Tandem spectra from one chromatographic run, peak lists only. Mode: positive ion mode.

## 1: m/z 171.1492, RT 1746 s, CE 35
83.106 154
124.956 149
127.090 83
129.092 343
130.070 999
143.093 148
150.144 145
153.052 997
155.919 73
161.849 155

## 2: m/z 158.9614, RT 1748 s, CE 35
97.049 999
100.950 30
115.071 177
117.054 65
118.032 96
129.068 81

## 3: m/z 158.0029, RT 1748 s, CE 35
107.140 255
117.127 999

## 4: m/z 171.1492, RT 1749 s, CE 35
72.094 999
112.959 52
130.134 389
143.088 75
150.100 68
153.109 365

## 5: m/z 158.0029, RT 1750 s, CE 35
107.033 277
117.058 999

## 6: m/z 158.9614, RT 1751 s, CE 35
97.057 999
114.960 207
116.987 80
118.025 101
129.048 86

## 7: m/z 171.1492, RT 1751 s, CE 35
101.102 92
109.077 66
127.155 53
130.105 999
153.110 765
156.031 159

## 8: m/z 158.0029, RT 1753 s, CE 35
107.115 283
117.030 999

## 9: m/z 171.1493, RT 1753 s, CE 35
92.926 92
111.069 60
113.093 60
116.042 63
125.152 65
127.066 73
128.971 135
130.111 799
143.167 65
153.116 999

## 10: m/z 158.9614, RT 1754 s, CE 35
97.044 999
101.135 35
117.052 117
118.030 94
129.080 80

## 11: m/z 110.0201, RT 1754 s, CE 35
89.622 999
98.424 312

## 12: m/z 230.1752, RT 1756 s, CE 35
212.196 999

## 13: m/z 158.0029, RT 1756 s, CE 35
107.106 261
117.054 999

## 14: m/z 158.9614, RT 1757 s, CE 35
97.084 999
114.920 194
117.083 79
118.057 85
129.020 78

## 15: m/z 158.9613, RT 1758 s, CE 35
97.030 999
101.023 34
107.098 35
115.092 192
117.014 129
117.991 89
129.065 79

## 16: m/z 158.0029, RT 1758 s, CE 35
107.114 292
117.077 999

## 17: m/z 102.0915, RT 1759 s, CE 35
60.175 512
74.219 101
81.677 999
85.294 51
90.386 311

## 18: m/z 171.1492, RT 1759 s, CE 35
94.867 35
104.853 38
108.138 37
109.071 74
127.126 64
130.142 578
138.825 36
153.074 999
154.940 37

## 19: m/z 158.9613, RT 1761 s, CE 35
97.033 999
115.046 192
117.045 95
118.119 85
129.003 76

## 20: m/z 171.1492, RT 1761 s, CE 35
73.101 178
125.166 155
127.042 74
129.102 151
130.052 497
135.002 229
150.070 267
153.101 999
153.948 83
161.995 104

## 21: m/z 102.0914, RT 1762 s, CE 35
60.170 490
74.262 89
81.620 999
85.235 48
90.367 347

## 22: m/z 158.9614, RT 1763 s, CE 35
97.074 999
115.016 166
117.100 134
118.044 88
128.981 81

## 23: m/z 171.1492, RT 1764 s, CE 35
97.113 54
127.068 41
130.146 596
139.121 48
143.168 141
150.131 511
153.057 999
154.131 62

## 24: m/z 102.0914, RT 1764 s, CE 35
60.177 653
74.206 160
81.667 999
85.219 43
90.454 420

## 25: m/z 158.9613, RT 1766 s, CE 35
97.016 999
101.057 37
115.040 167
117.033 87
118.058 75
128.985 81

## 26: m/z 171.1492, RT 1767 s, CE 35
89.106 999
130.092 54
150.055 123
153.114 66

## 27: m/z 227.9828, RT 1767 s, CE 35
186.949 999

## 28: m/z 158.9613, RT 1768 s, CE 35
97.043 999
101.064 35
115.030 195
117.016 113
118.068 70
129.094 77

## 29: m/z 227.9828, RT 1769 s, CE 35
186.938 999

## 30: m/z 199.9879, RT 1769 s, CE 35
158.992 999

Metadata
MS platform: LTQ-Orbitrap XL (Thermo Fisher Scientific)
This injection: blank injection
Project: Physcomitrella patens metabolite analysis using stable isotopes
